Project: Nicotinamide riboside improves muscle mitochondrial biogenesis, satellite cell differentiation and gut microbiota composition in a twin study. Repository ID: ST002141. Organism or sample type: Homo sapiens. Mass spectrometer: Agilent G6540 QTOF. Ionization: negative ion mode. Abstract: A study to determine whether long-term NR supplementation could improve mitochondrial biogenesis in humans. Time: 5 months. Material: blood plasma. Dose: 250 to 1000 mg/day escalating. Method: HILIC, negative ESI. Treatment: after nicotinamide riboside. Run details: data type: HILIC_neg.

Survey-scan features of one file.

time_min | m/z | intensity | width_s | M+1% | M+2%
6.08 | 378.997 | 9.9e2 | 15 | - | -
6.09 | 314.991 | 1.4e3 | 42 | - | -
6.09 | 344.985 | 1.2e3 | 6 | - | -
6.09 | 576.994 | 1.0e3 | 26 | - | -
6.09 | 632.999 | 1.0e3 | 32 | - | -
6.10 | 248.962 | 1.1e3 | 11 | - | -
6.10 | 390.994 | 1.1e3 | 5 | - | -
6.11 | 580.999 | 1.2e3 | 40 | - | -
6.11 | 420.999 | 1.1e3 | 26 | - | -
6.11 | 504.997 | 1.1e3 | 20 | - | -
6.11 | 686.993 | 1.0e3 | 13 | - | -
6.12 | 620.999 | 9.5e2 | 24 | - | -
6.13 | 318.988 | 1.0e3 | 7 | - | -
6.14 | 522.997 | 1.3e3 | 40 | - | -
6.14 | 426.997 | 9.9e2 | 10 | - | -
6.15 | 572.997 | 1.2e3 | 20 | - | -
6.16 | 334.991 | 1.1e3 | 6 | - | -
6.16 | 566.994 | 1.0e3 | 8 | - | -
6.16 | 598.997 | 9.9e2 | 18 | - | -
6.17 | 526.997 | 9.5e2 | 7 | - | -
6.19 | 558.999 | 1.0e3 | 4 | - | -
6.19 | 615.003 | 9.7e2 | 21 | - | -
6.19 | 230.987 | 9.6e2 | 11 | - | -
6.20 | 554.999 | 1.2e3 | 40 | - | -
6.21 | 258.999 | 1.3e3 | 12 | - | -
6.21 | 508.995 | 1.1e3 | 17 | - | -
6.21 | 430.997 | 1.1e3 | 5 | - | -
6.21 | 735.005 | 1.1e3 | 18 | - | -
6.21 | 299.919 | 9.9e2 | 24 | - | -
6.22 | 429.000 | 1.3e3 | 8 | - | -
6.22 | 647.000 | 1.0e3 | 62 | - | -
6.23 | 347.000 | 9.9e2 | 6 | - | -
6.23 | 583.002 | 9.7e2 | 7 | - | -
6.24 | 372.995 | 1.1e3 | 21 | - | -
6.24 | 296.995 | 1.1e3 | 5 | - | -
6.24 | 645.000 | 1.0e3 | 26 | - | -
6.24 | 568.999 | 9.9e2 | 37 | - | -
6.25 | 300.993 | 1.3e3 | 38 | - | -
6.25 | 492.996 | 1.3e3 | 12 | - | -
6.25 | 478.997 | 1.0e3 | 9 | - | -
6.25 | 614.994 | 1.0e3 | 10 | - | -
6.25 | 344.991 | 1.0e3 | 10 | - | -
6.25 | 476.994 | 9.9e2 | 9 | - | -
6.26 | 170.989 | 1.4e3 | 5 | - | -
6.26 | 332.998 | 1.3e3 | 27 | - | -
6.26 | 550.997 | 1.3e3 | 20 | - | -
6.26 | 281.036 | 1.3e3 | 4 | - | -
6.26 | 600.995 | 1.3e3 | 12 | - | -
6.26 | 637.004 | 1.3e3 | 16 | - | -
6.26 | 400.993 | 1.2e3 | 13 | - | -
6.26 | 619.002 | 1.1e3 | 18 | - | -
6.26 | 286.990 | 1.0e3 | 5 | - | -
6.26 | 298.995 | 9.8e2 | 9 | - | -
6.27 | 127.051 | 1.5e3 | 3 | - | -
6.27 | 226.994 | 1.4e3 | 33 | - | -
6.27 | 285.989 | 1.3e3 | 4 | - | -
6.27 | 394.989 | 1.3e3 | 29 | - | -
6.27 | 567.001 | 1.3e3 | 8 | - | -
6.27 | 502.995 | 1.2e3 | 54 | - | -
6.27 | 465.000 | 1.2e3 | 16 | - | -
6.27 | 629.001 | 1.2e3 | 15 | - | -
6.27 | 336.990 | 1.2e3 | 22 | - | -
6.27 | 338.994 | 1.1e3 | 24 | - | -
6.27 | 331.997 | 1.1e3 | 4 | - | -
6.27 | 466.993 | 1.1e3 | 55 | - | -
6.27 | 698.998 | 1.1e3 | 4 | - | -
6.27 | 322.998 | 1.0e3 | 4 | - | -
6.27 | 342.992 | 1.0e3 | 5 | - | -
6.27 | 649.000 | 1.0e3 | 75 | - | -
6.27 | 510.994 | 1.0e3 | 22 | - | -
6.27 | 462.997 | 1.0e3 | 18 | - | -
6.27 | 380.992 | 9.9e2 | 10 | - | -
6.27 | 180.989 | 9.8e2 | 18 | - | -
6.27 | 681.006 | 9.8e2 | 13 | - | -
6.27 | 633.004 | 9.6e2 | 17 | - | -
6.28 | 390.999 | 1.2e3 | 23 | - | -
6.28 | 418.993 | 1.2e3 | 14 | - | -
6.28 | 220.989 | 1.2e3 | 29 | - | -
6.28 | 488.995 | 1.1e3 | 10 | - | -
6.28 | 687.002 | 1.1e3 | 22 | - | -
6.28 | 410.991 | 1.0e3 | 12 | - | -
6.28 | 530.998 | 1.0e3 | 30 | - | -
6.28 | 354.994 | 1.0e3 | 17 | - | -
6.28 | 426.989 | 1.0e3 | 31 | - | -
6.28 | 448.999 | 1.0e3 | 28 | - | -
6.28 | 334.988 | 9.8e2 | 10 | - | -
6.28 | 516.991 | 9.7e2 | 11 | - | -
6.28 | 438.994 | 9.7e2 | 10 | - | -
6.29 | 436.996 | 1.2e3 | 79 | - | -
6.29 | 404.995 | 1.1e3 | 17 | - | -
6.29 | 585.000 | 1.1e3 | 12 | - | -
6.29 | 616.997 | 1.1e3 | 51 | - | -
6.29 | 587.000 | 1.1e3 | 57 | - | -
6.29 | 284.997 | 1.0e3 | 52 | - | -
6.29 | 458.995 | 9.6e2 | 7 | - | -
6.29 | 414.994 | 9.5e2 | 24 | - | -
6.30 | 534.997 | 1.3e3 | 30 | - | -
6.30 | 412.993 | 1.1e3 | 13 | - | -
6.30 | 520.994 | 1.1e3 | 19 | - | -
6.30 | 684.999 | 1.0e3 | 64 | - | -
6.30 | 596.999 | 1.0e3 | 46 | - | -
6.30 | 676.998 | 1.0e3 | 11 | - | -
6.30 | 533.000 | 1.0e3 | 12 | - | -
6.30 | 622.997 | 9.6e2 | 47 | - | -
6.30 | 542.999 | 9.6e2 | 13 | - | -
6.31 | 370.998 | 1.1e3 | 17 | - | -
6.31 | 695.000 | 1.1e3 | 33 | - | -
6.31 | 612.999 | 1.0e3 | 12 | - | -
6.31 | 296.999 | 1.0e3 | 23 | - | -
6.31 | 656.998 | 1.0e3 | 14 | - | -
6.31 | 364.995 | 1.0e3 | 15 | - | -
6.32 | 704.999 | 9.6e2 | 15 | - | -
6.33 | 384.994 | 1.3e3 | 21 | - | -
6.33 | 422.996 | 1.1e3 | 13 | - | -
6.33 | 306.997 | 1.1e3 | 33 | - | -
6.33 | 392.991 | 1.1e3 | 13 | - | -
6.34 | 376.990 | 1.3e3 | 29 | - | -
6.34 | 406.993 | 1.2e3 | 21 | - | -
6.34 | 262.993 | 1.2e3 | 40 | - | -
6.34 | 707.004 | 1.1e3 | 20 | - | -
6.34 | 747.002 | 1.1e3 | 15 | - | -
6.34 | 118.993 | 1.1e3 | 24 | - | -
6.34 | 286.987 | 1.1e3 | 5 | - | -
6.34 | 594.998 | 1.0e3 | 20 | - | -
6.36 | 378.995 | 1.3e3 | 22 | - | -
6.36 | 402.992 | 1.1e3 | 29 | - | -
6.36 | 482.990 | 1.1e3 | 7 | - | -
6.37 | 131.046 | 1.1e3 | 2 | - | -
6.37 | 460.998 | 1.0e3 | 6 | - | -
6.37 | 666.998 | 9.8e2 | 4 | - | -
6.38 | 302.992 | 1.3e3 | 48 | - | -
6.38 | 452.994 | 1.2e3 | 23 | - | -
6.38 | 436.991 | 1.2e3 | 9 | - | -
6.38 | 382.992 | 1.2e3 | 11 | - | -
6.38 | 230.988 | 9.7e2 | 7 | - | -
6.38 | 520.998 | 9.6e2 | 7 | - | -
6.39 | 314.994 | 1.1e3 | 4 | - | -
6.39 | 488.997 | 1.1e3 | 8 | - | -
6.39 | 416.997 | 1.1e3 | 42 | - | -
6.39 | 494.992 | 9.5e2 | 15 | - | -
6.40 | 1382.028 | 1.4e3 | 6 | 114 | -
6.40 | 440.999 | 1.4e3 | 12 | - | -
6.40 | 291.084 | 1.3e3 | 8 | - | -
6.40 | 346.992 | 1.2e3 | 52 | - | -
6.40 | 294.991 | 1.1e3 | 5 | - | -
6.41 | 334.991 | 1.3e3 | 31 | - | -
6.41 | 424.992 | 1.1e3 | 47 | - | -
6.41 | 94.995 | 9.6e2 | 10 | - | -
6.42 | 256.986 | 1.3e3 | 30 | - | -
6.42 | 546.999 | 1.2e3 | 23 | - | -
6.42 | 1057.999 | 1.2e3 | 10 | - | -
6.42 | 486.998 | 1.1e3 | 21 | - | -
6.42 | 734.993 | 1.1e3 | 17 | - | -
6.42 | 300.005 | 1.0e3 | 10 | - | -
6.43 | 1057.002 | 9.9e2 | 12 | - | -
6.43 | 574.995 | 9.9e2 | 10 | - | -
6.44 | 711.989 | 1.4e3 | 15 | - | -
6.44 | 710.997 | 1.3e3 | 21 | - | -
6.44 | 1033.997 | 1.2e3 | 17 | - | -
6.44 | 400.990 | 1.1e3 | 7 | - | -
6.44 | 462.993 | 1.0e3 | 6 | - | -
6.44 | 634.993 | 1.0e3 | 15 | - | -
6.45 | 342.999 | 1.4e3 | 14 | - | -
6.45 | 484.994 | 1.1e3 | 22 | - | -
6.46 | 472.996 | 1.3e3 | 54 | - | -
6.46 | 294.985 | 1.2e3 | 9 | - | -
6.46 | 532.994 | 1.1e3 | 10 | - | -
6.46 | 526.990 | 9.6e2 | 9 | - | -
6.47 | 598.999 | 1.2e3 | 31 | - | -
6.48 | 434.995 | 1.1e3 | 5 | - | -
6.48 | 420.992 | 1.0e3 | 11 | - | -
6.49 | 280.986 | 1.1e3 | 4 | - | -
6.49 | 428.992 | 9.9e2 | 19 | - | -
6.50 | 373.002 | 1.1e3 | 5 | - | -
6.50 | 556.998 | 9.8e2 | 15 | - | -
6.51 | 308.997 | 1.6e3 | 56 | - | -
6.51 | 174.088 | 1.6e3 | 3 | - | -
6.51 | 358.996 | 1.5e3 | 38 | - | -
6.51 | 314.990 | 1.4e3 | 15 | - | -
6.51 | 751.001 | 1.2e3 | 15 | - | -
6.51 | 188.983 | 1.0e3 | 13 | - | -
6.51 | 719.006 | 9.7e2 | 19 | - | -
6.52 | 356.995 | 1.2e3 | 17 | - | -
6.52 | 402.996 | 1.2e3 | 8 | - | -
6.52 | 342.991 | 1.1e3 | 6 | - | -
6.52 | 669.004 | 1.0e3 | 12 | - | -
6.52 | 440.993 | 9.9e2 | 7 | - | -
6.53 | 400.995 | 1.2e3 | 5 | - | -
6.53 | 392.993 | 1.2e3 | 13 | - | -
6.54 | 450.994 | 1.3e3 | 50 | - | -
6.54 | 334.997 | 1.2e3 | 9 | - | -
6.55 | 438.994 | 1.4e3 | 13 | - | -
6.55 | 422.995 | 1.0e3 | 11 | - | -
6.55 | 386.996 | 1.0e3 | 7 | - | -
6.55 | 338.998 | 9.6e2 | 10 | - | -
6.56 | 336.992 | 1.1e3 | 13 | - | -
6.56 | 368.995 | 1.1e3 | 6 | - | -
6.56 | 578.995 | 1.0e3 | 10 | - | -
6.57 | 406.998 | 1.1e3 | 21 | - | -
6.57 | 480.993 | 1.1e3 | 12 | - | -
6.57 | 452.996 | 1.0e3 | 13 | - | -
6.57 | 372.998 | 9.6e2 | 24 | - | -
6.57 | 510.990 | 9.6e2 | 12 | - | -
6.59 | 482.998 | 1.0e3 | 6 | - | -
6.60 | 420.999 | 1.1e3 | 13 | - | -
6.60 | 699.003 | 1.0e3 | 18 | - | -
6.60 | 657.003 | 9.8e2 | 27 | - | -
6.62 | 557.003 | 1.1e3 | 10 | - | -
6.62 | 396.993 | 1.1e3 | 34 | - | -
6.62 | 294.988 | 9.8e2 | 8 | - | -
6.63 | 340.999 | 1.3e3 | 29 | - | -
6.63 | 663.000 | 1.0e3 | 24 | - | -
6.65 | 440.997 | 1.3e3 | 7 | - | -
6.65 | 630.996 | 9.7e2 | 36 | - | -
6.66 | 614.994 | 1.1e3 | 12 | - | -
6.66 | 336.989 | 1.0e3 | 7 | - | -
6.66 | 510.998 | 9.7e2 | 15 | - | -
6.67 | 390.999 | 1.3e3 | 9 | - | -
6.67 | 398.996 | 1.1e3 | 43 | - | -
6.68 | 318.988 | 1.4e3 | 9 | - | -
6.68 | 434.990 | 1.4e3 | 32 | - | -
6.68 | 230.987 | 1.1e3 | 4 | - | -
6.68 | 498.998 | 1.0e3 | 29 | - | -
6.69 | 422.968 | 1.4e3 | 16 | - | -
6.69 | 226.994 | 1.1e3 | 6 | - | -
6.70 | 611.000 | 1.2e3 | 21 | - | -
6.70 | 595.005 | 9.5e2 | 6 | - | -
6.71 | 593.023 | 1.4e3 | 5 | - | -
6.71 | 504.999 | 1.3e3 | 42 | - | -
6.71 | 454.997 | 1.2e3 | 53 | - | -
6.71 | 390.993 | 1.1e3 | 5 | - | -
6.71 | 488.998 | 1.1e3 | 15 | - | -
6.71 | 638.997 | 1.0e3 | 33 | - | -
6.71 | 841.005 | 9.9e2 | 42 | - | -
6.71 | 480.988 | 9.7e2 | 11 | - | -
6.71 | 615.005 | 9.6e2 | 4 | - | -
6.72 | 384.997 | 1.2e3 | 8 | - | -
6.72 | 423.001 | 1.1e3 | 10 | - | -
6.72 | 388.994 | 1.0e3 | 35 | - | -
6.73 | 113.989 | 1.3e3 | 10 | - | -
6.73 | 497.003 | 1.1e3 | 9 | - | -
6.74 | 450.984 | 1.0e3 | 5 | - | -
6.74 | 500.990 | 1.0e3 | 18 | - | -
6.74 | 552.995 | 9.7e2 | 24 | - | -
6.75 | 244.988 | 1.5e3 | 16 | - | -
6.75 | 730.999 | 1.0e3 | 48 | - | -
6.76 | 382.997 | 1.0e3 | 20 | - | -
6.77 | 378.994 | 9.5e2 | 4 | - | -
6.78 | 404.996 | 1.1e3 | 10 | - | -
6.78 | 280.986 | 1.0e3 | 17 | - | -
6.78 | 362.993 | 9.7e2 | 22 | - | -
6.79 | 300.992 | 1.4e3 | 24 | - | -
6.79 | 366.990 | 1.3e3 | 16 | - | -
6.79 | 252.992 | 1.2e3 | 38 | - | -
6.79 | 364.989 | 1.0e3 | 12 | - | -
6.80 | 438.996 | 1.4e3 | 33 | - | -
6.80 | 294.982 | 1.2e3 | 3 | - | -
6.80 | 230.987 | 1.1e3 | 21 | - | -
6.80 | 558.999 | 1.1e3 | 10 | - | -
6.80 | 370.995 | 9.9e2 | 24 | - | -
6.81 | 482.993 | 1.2e3 | 12 | - | -
6.81 | 554.998 | 1.2e3 | 43 | - | -
6.81 | 314.994 | 1.1e3 | 16 | - | -
6.82 | 432.996 | 1.4e3 | 28 | - | -
6.82 | 400.991 | 1.3e3 | 16 | - | -
6.82 | 508.994 | 1.1e3 | 23 | - | -
6.82 | 566.996 | 1.1e3 | 18 | - | -
6.82 | 480.996 | 1.0e3 | 38 | - | -
6.82 | 577.002 | 9.8e2 | 6 | - | -
6.82 | 647.005 | 9.8e2 | 7 | - | -
6.83 | 256.987 | 1.2e3 | 38 | - | -
6.83 | 484.997 | 1.2e3 | 20 | - | -
6.83 | 560.999 | 1.0e3 | 18 | - | -
6.83 | 672.997 | 9.9e2 | 23 | - | -
6.83 | 707.000 | 9.6e2 | 19 | - | -
6.84 | 440.994 | 1.3e3 | 28 | - | -
6.84 | 733.003 | 1.2e3 | 26 | - | -
6.84 | 354.994 | 1.0e3 | 9 | - | -
6.84 | 384.994 | 1.0e3 | 24 | - | -
6.84 | 296.995 | 1.0e3 | 32 | - | -
6.85 | 348.994 | 9.8e2 | 19 | - | -
6.86 | 344.993 | 1.4e3 | 10 | - | -
6.86 | 450.995 | 1.2e3 | 26 | - | -
6.86 | 338.996 | 1.1e3 | 13 | - | -
6.86 | 547.000 | 1.0e3 | 43 | - | -
6.86 | 246.992 | 9.8e2 | 9 | - | -
6.87 | 324.993 | 1.5e3 | 103 | - | -
6.87 | 564.999 | 1.2e3 | 65 | - | -
6.87 | 226.992 | 1.1e3 | 18 | - | -
6.87 | 597.001 | 1.0e3 | 36 | - | -
6.87 | 594.995 | 9.5e2 | 13 | - | -
6.88 | 368.991 | 1.5e3 | 91 | - | -
6.88 | 456.993 | 1.1e3 | 28 | - | -
6.88 | 516.998 | 1.0e3 | 15 | - | -
6.89 | 490.994 | 1.3e3 | 20 | - | -
6.89 | 460.996 | 1.1e3 | 20 | - | -
6.89 | 464.998 | 9.9e2 | 13 | - | -
6.89 | 448.999 | 9.6e2 | 16 | - | -
6.91 | 634.996 | 1.0e3 | 30 | - | -
6.92 | 306.997 | 1.1e3 | 13 | - | -
6.92 | 580.998 | 1.1e3 | 36 | - | -
6.93 | 532.998 | 1.1e3 | 32 | - | -
6.94 | 500.996 | 1.3e3 | 46 | - | -
6.94 | 318.982 | 1.2e3 | 6 | - | -
6.94 | 548.998 | 1.1e3 | 61 | - | -
6.94 | 530.997 | 1.1e3 | 37 | - | -
6.95 | 268.055 | 1.4e3 | 4 | - | -
6.95 | 406.994 | 1.1e3 | 21 | - | -
6.95 | 468.988 | 1.1e3 | 6 | - | -
6.95 | 466.994 | 1.1e3 | 18 | - | -
6.95 | 404.999 | 1.0e3 | 15 | - | -
6.95 | 652.995 | 1.0e3 | 23 | - | -
6.95 | 386.994 | 1.0e3 | 17 | - | -
6.96 | 250.995 | 1.1e3 | 13 | - | -
6.96 | 486.997 | 1.1e3 | 37 | - | -
6.96 | 426.987 | 1.0e3 | 21 | - | -
6.96 | 699.003 | 9.9e2 | 13 | - | -
6.97 | 332.997 | 1.1e3 | 17 | - | -
6.97 | 484.992 | 9.6e2 | 3 | - | -
6.98 | 504.999 | 1.2e3 | 14 | - | -
6.98 | 510.992 | 1.1e3 | 7 | - | -
6.98 | 732.995 | 9.8e2 | 9 | - | -
6.99 | 1033.988 | 9.9e2 | 11 | - | -
6.99 | 444.990 | 9.6e2 | 9 | - | -
7.00 | 584.995 | 1.2e3 | 45 | - | -
7.00 | 488.999 | 1.2e3 | 14 | - | -
7.00 | 458.993 | 1.1e3 | 63 | - | -
7.00 | 378.995 | 1.0e3 | 18 | - | -
7.01 | 294.986 | 1.3e3 | 22 | - | -
7.01 | 550.997 | 9.6e2 | 17 | - | -
7.02 | 420.993 | 1.0e3 | 10 | - | -
7.02 | 568.996 | 9.7e2 | 7 | - | -
7.03 | 320.997 | 1.0e3 | 11 | - | -
7.03 | 619.004 | 9.9e2 | 41 | - | -
7.04 | 342.989 | 1.2e3 | 23 | - | -
7.04 | 455.002 | 1.1e3 | 16 | - | -
7.05 | 452.995 | 1.1e3 | 23 | - | -
7.05 | 394.987 | 1.0e3 | 23 | - | -
7.05 | 567.000 | 9.9e2 | 10 | - | -
7.05 | 592.994 | 9.8e2 | 7 | - | -
7.06 | 572.997 | 1.2e3 | 16 | - | -
7.06 | 274.995 | 1.2e3 | 11 | - | -
7.06 | 430.994 | 1.1e3 | 42 | - | -
7.06 | 520.999 | 1.1e3 | 8 | - | -
7.07 | 244.987 | 1.4e3 | 8 | - | -
7.07 | 314.990 | 1.3e3 | 39 | - | -
7.07 | 542.997 | 9.8e2 | 15 | - | -
7.08 | 334.992 | 1.0e3 | 9 | - | -
7.09 | 366.988 | 9.6e2 | 4 | - | -
7.09 | 412.992 | 9.6e2 | 6 | - | -
7.10 | 372.992 | 1.2e3 | 6 | - | -
7.10 | 452.997 | 1.2e3 | 27 | - | -
7.10 | 1033.990 | 1.1e3 | 8 | - | -
7.11 | 728.998 | 1.1e3 | 15 | - | -
7.11 | 426.984 | 1.0e3 | 7 | - | -
7.11 | 683.005 | 9.9e2 | 18 | - | -
7.12 | 470.995 | 1.1e3 | 18 | - | -
7.12 | 418.993 | 1.1e3 | 35 | - | -
7.12 | 248.961 | 1.0e3 | 6 | - | -
7.12 | 631.000 | 1.0e3 | 26 | - | -
7.12 | 549.003 | 9.8e2 | 6 | - | -
7.12 | 498.997 | 9.6e2 | 12 | - | -
7.13 | 300.995 | 1.4e3 | 4 | - | -
7.13 | 350.992 | 1.3e3 | 38 | - | -
7.13 | 615.000 | 1.1e3 | 24 | - | -
7.13 | 354.993 | 1.1e3 | 14 | - | -
7.13 | 322.996 | 1.1e3 | 21 | - | -
7.15 | 558.997 | 1.1e3 | 23 | - | -
7.15 | 380.994 | 1.1e3 | 27 | - | -
7.16 | 400.995 | 1.1e3 | 43 | - | -
7.16 | 701.003 | 1.1e3 | 28 | - | -
7.16 | 396.997 | 1.0e3 | 9 | - | -
7.16 | 212.995 | 9.8e2 | 10 | - | -
7.17 | 434.994 | 1.1e3 | 13 | - | -
7.17 | 757.008 | 1.0e3 | 9 | - | -
7.17 | 334.995 | 9.8e2 | 9 | - | -
7.17 | 388.993 | 9.5e2 | 7 | - | -
7.18 | 424.993 | 1.1e3 | 7 | - | -
7.18 | 332.996 | 1.1e3 | 23 | - | -
7.18 | 582.997 | 1.0e3 | 48 | - | -
7.18 | 496.999 | 1.0e3 | 19 | - | -
7.19 | 567.001 | 1.1e3 | 29 | - | -
7.19 | 422.997 | 1.1e3 | 8 | - | -
7.20 | 244.991 | 1.2e3 | 3 | - | -
7.21 | 408.993 | 1.3e3 | 30 | - | -
7.21 | 433.001 | 1.2e3 | 18 | - | -
7.21 | 454.996 | 9.6e2 | 9 | - | -
7.22 | 382.995 | 1.1e3 | 23 | - | -
7.22 | 306.993 | 1.0e3 | 9 | - | -
7.22 | 420.998 | 9.9e2 | 3 | - | -
7.22 | 366.994 | 9.6e2 | 35 | - | -
7.22 | 422.989 | 9.5e2 | 6 | - | -
7.23 | 522.996 | 1.3e3 | 80 | - | -
7.23 | 506.996 | 1.1e3 | 23 | - | -
7.23 | 416.995 | 1.1e3 | 20 | - | -
7.23 | 256.990 | 1.1e3 | 10 | - | -
7.23 | 729.003 | 9.7e2 | 29 | - | -
7.24 | 356.994 | 1.5e3 | 39 | - | -
7.24 | 520.998 | 1.1e3 | 25 | - | -
7.24 | 464.997 | 1.0e3 | 32 | - | -
